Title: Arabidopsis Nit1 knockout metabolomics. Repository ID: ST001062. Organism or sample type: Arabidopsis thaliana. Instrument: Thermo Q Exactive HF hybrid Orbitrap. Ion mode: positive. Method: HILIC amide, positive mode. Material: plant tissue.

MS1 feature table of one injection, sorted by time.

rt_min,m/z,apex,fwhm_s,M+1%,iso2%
7.30,158.0611,3.0e6,3,6,4
7.30,84.0445,9.2e5,9,-,-
7.31,74.0965,4.8e6,3,-,-
7.31,255.0978,4.3e6,2,11,-
7.31,130.0501,1.8e6,3,-,-
7.31,305.1209,6.7e5,3,6,-
7.32,214.0993,6.2e5,12,-,-
7.32,250.1474,2.3e6,2,9,4
7.32,145.1701,5.5e5,20,9,-
7.33,304.0796,1.3e6,2,-,-
7.33,288.1047,6.4e5,2,14,-
7.34,72.0809,1.2e6,6,-,-
7.34,86.0601,9.4e5,1,9,-
7.35,307.0242,7.7e5,2,9,14
7.35,404.1555,2.7e6,2,18,3
7.35,86.0601,2.0e6,2,4,-
7.35,409.1108,1.7e6,2,18,-
7.35,103.0867,1.5e6,2,-,-
7.35,309.0408,1.0e6,2,-,-
7.35,329.0062,8.4e5,2,-,-
7.35,432.1867,7.8e5,3,21,-
7.35,344.9801,7.8e5,2,10,17
7.35,293.0668,5.9e5,2,-,-
7.36,263.0530,1.7e6,2,10,8
7.36,247.0790,9.3e5,2,9,-
7.37,197.0325,1.3e6,3,-,-
7.38,181.0585,3.4e6,3,6,-
7.38,141.0659,2.8e6,3,8,-
7.39,259.1478,8.0e5,28,-,-
7.40,105.0370,5.5e6,2,4,4
7.40,118.0653,1.4e6,12,-,-
7.40,380.0778,1.1e6,3,16,11
7.40,364.1039,9.0e5,3,18,-
7.40,221.0250,7.5e5,9,-,-
7.42,74.0965,5.2e6,3,-,-
7.43,146.1653,4.8e6,9,-,-
7.43,131.1292,2.2e6,5,-,-
7.43,350.0865,1.3e6,2,14,7
7.43,244.0794,1.3e6,5,9,-
7.43,249.0373,1.1e6,7,10,-
7.43,194.1178,8.8e5,13,-,-
7.43,175.1191,6.5e5,11,-,-
7.43,115.1231,6.4e5,4,-,-
7.43,156.1133,6.1e5,27,5,12
7.43,180.0868,6.0e5,12,-,-
7.44,233.0634,1.2e6,7,9,-
7.44,92.0370,6.4e5,2,-,-
7.45,162.0762,4.3e6,3,6,3
7.45,130.0500,2.1e6,12,-,-
7.45,116.0707,8.6e5,8,-,-
7.46,196.0234,1.2e6,6,-,-
7.46,74.0965,4.6e6,5,-,-
7.46,89.0710,2.1e6,1,-,-
7.47,89.0711,1.9e6,2,-,-
7.49,335.0742,4.9e6,3,11,6
7.49,319.1004,2.8e6,3,12,-
7.51,233.0248,1.0e6,3,-,-
7.51,74.0601,9.1e5,19,-,-
7.51,188.1283,6.3e5,4,-,-
7.51,323.0742,6.3e5,3,-,-
7.52,512.0098,1.2e6,3,18,19
7.52,277.1221,8.4e5,2,-,-
7.52,496.0359,7.9e5,4,14,-
7.52,115.0867,7.8e5,2,-,-
7.52,527.9838,7.0e5,3,15,26
7.52,410.0709,6.7e5,2,-,-
7.52,240.1267,3.7e6,3,12,4
7.52,469.0985,3.5e6,2,19,10
7.52,452.0718,3.0e6,2,13,14
7.52,474.0539,1.5e6,3,16,16
7.52,490.0278,1.5e6,3,15,15
7.52,497.1296,1.4e6,2,21,11
7.52,394.0969,1.2e6,3,14,-
7.52,142.0687,1.0e6,2,-,-
7.53,100.0758,5.5e6,3,-,-
7.53,160.1082,6.5e5,2,-,-
7.54,98.0602,2.2e6,3,-,-
7.55,146.1653,2.6e6,4,-,-
7.55,399.0693,1.3e6,2,15,-
7.55,104.0707,1.2e6,1,-,-
7.56,74.0965,4.9e6,6,-,-
7.56,291.1053,2.8e6,2,10,-
7.56,383.0953,1.9e6,3,14,-
7.56,236.1317,1.3e6,2,-,-
7.56,182.0817,1.0e6,3,12,-
7.57,72.0809,3.8e6,4,-,-
7.57,217.0507,2.4e6,2,-,-
7.57,497.9940,2.2e6,4,14,18
7.57,258.1138,9.7e5,2,-,-
7.57,364.0863,8.9e5,2,12,-
7.57,210.1102,6.2e5,2,-,-
7.57,104.0707,3.6e6,2,-,-
7.57,90.9767,1.0e6,1,-,-
7.59,162.0503,1.5e6,3,-,-
7.60,90.9768,4.0e6,3,-,-
7.60,64.0160,3.1e6,3,-,-
7.60,160.0346,2.8e6,2,-,-
7.60,236.0718,2.6e6,4,8,-
7.60,362.0705,2.5e6,2,-,-
7.60,226.9516,2.1e6,3,-,-
7.60,550.0076,1.9e6,3,15,-
7.60,184.0406,5.7e5,2,-,-
7.61,178.0356,5.1e6,6,-,-
7.61,162.0584,4.5e6,6,5,6
7.61,187.1134,3.6e6,3,7,-
7.61,221.0035,2.4e6,3,-,-
7.61,177.1562,1.9e6,2,-,-
7.61,158.9642,8.6e5,3,-,-
7.61,242.9854,7.3e5,3,-,-
7.61,138.0527,3.2e6,2,-,-
7.61,468.0042,2.3e6,5,16,14
7.61,168.0455,1.5e6,6,-,-
7.61,446.0223,1.3e6,6,-,-
7.61,441.0680,1.0e6,6,-,-
7.61,366.0655,8.3e5,5,13,-
7.61,218.0282,7.6e5,6,-,-
7.61,319.1005,6.0e5,5,-,-
7.62,72.0809,3.9e6,4,7,-
7.62,154.1678,2.0e6,5,-,-
7.62,182.0786,8.1e5,3,-,-
7.63,139.0980,5.9e5,8,-,-
7.63,156.1714,6.0e5,5,-,-
7.64,72.0809,3.6e6,3,8,-
7.64,148.0597,1.9e6,14,-,-
7.65,88.0758,4.3e6,2,-,-
7.65,182.0305,2.9e6,5,-,-
7.65,440.0508,2.3e6,6,-,-
7.65,457.0772,1.8e6,6,-,-
7.65,217.0507,1.6e6,4,-,-
7.65,87.0442,1.6e6,4,-,-
7.65,696.1780,1.3e6,2,31,11
7.65,162.1126,8.0e5,4,-,-
7.65,424.0406,7.7e5,6,-,-
7.65,243.0479,5.9e5,3,-,-
7.65,160.0969,4.8e6,4,5,-
7.65,344.0837,4.0e6,5,-,-
7.65,229.1549,3.7e6,7,-,-
7.65,240.0505,3.6e6,5,-,-
7.65,276.0032,3.6e6,6,-,-
7.65,130.0500,3.6e6,11,-,-
7.65,215.1393,3.2e6,6,9,-
7.65,240.0845,2.7e6,2,-,-
7.65,81.0216,2.7e6,4,-,-
7.65,456.0857,2.5e6,6,-,-
7.65,308.1221,2.5e6,2,-,-
7.65,218.1025,2.4e6,3,-,-
7.65,342.1762,2.4e6,5,-,-
7.65,257.0633,2.3e6,2,-,-
7.65,162.0407,2.2e6,3,-,-
7.65,212.0532,2.2e6,3,-,-
7.65,118.0322,2.1e6,5,-,-
7.65,316.1604,1.8e6,3,-,-
7.65,342.1045,1.8e6,2,-,-
7.65,81.0231,1.7e6,4,-,-
7.65,364.0863,1.5e6,2,9,-
7.65,298.1149,1.5e6,2,-,-
7.65,130.0322,1.5e6,6,-,-
7.65,114.0374,1.4e6,6,-,-
7.65,210.0375,1.4e6,2,-,-
7.65,128.0529,1.2e6,5,-,-
7.65,483.1138,1.2e6,3,-,-
7.65,87.0264,1.1e6,6,-,-
7.65,319.1291,1.0e6,2,-,-
7.65,175.1405,9.3e5,3,-,-
7.65,129.0370,8.9e5,25,-,-
7.65,211.0691,8.5e5,2,-,-
7.65,286.1400,8.3e5,4,-,-
7.65,246.0975,8.0e5,3,-,-
7.65,146.0812,7.9e5,71,-,-
7.65,553.1196,7.7e5,3,-,-
7.65,80.2772,7.5e5,3,-,-
7.65,575.1018,6.8e5,2,-,-
7.65,268.0795,6.7e5,2,-,-
7.65,180.0868,6.4e5,4,-,-
7.65,252.1081,6.0e5,3,-,-
7.65,190.0713,5.8e5,3,-,-
7.65,158.0813,5.7e5,6,-,-
7.66,198.0974,1.7e6,4,-,-
7.66,86.0602,1.5e6,4,-,-
7.66,229.0321,1.4e6,2,-,-
7.67,337.0899,1.6e6,3,-,-
7.67,66.1157,5.8e5,3,-,-
7.68,227.1392,2.5e6,5,12,-
7.68,263.0741,1.8e6,4,7,-
7.68,102.0551,1.1e6,9,-,-
7.68,154.1557,1.1e6,3,-,-
7.68,466.0462,1.0e6,3,-,-
7.68,187.0790,8.7e5,5,-,-
7.68,304.1413,7.6e5,2,-,-
7.68,111.0918,6.0e5,22,-,-
7.69,256.0818,3.9e6,3,13,-
7.69,118.0652,1.9e6,12,-,-
7.69,272.1342,1.2e6,3,-,-
7.69,124.0395,9.8e5,4,-,-
7.69,531.1898,7.2e5,2,-,-
7.69,255.1079,6.8e5,3,-,-
7.69,87.0918,6.0e5,18,-,-
7.70,249.0373,5.4e6,4,9,8
7.70,300.1656,3.8e6,3,13,-
7.70,131.1292,3.0e6,5,-,-
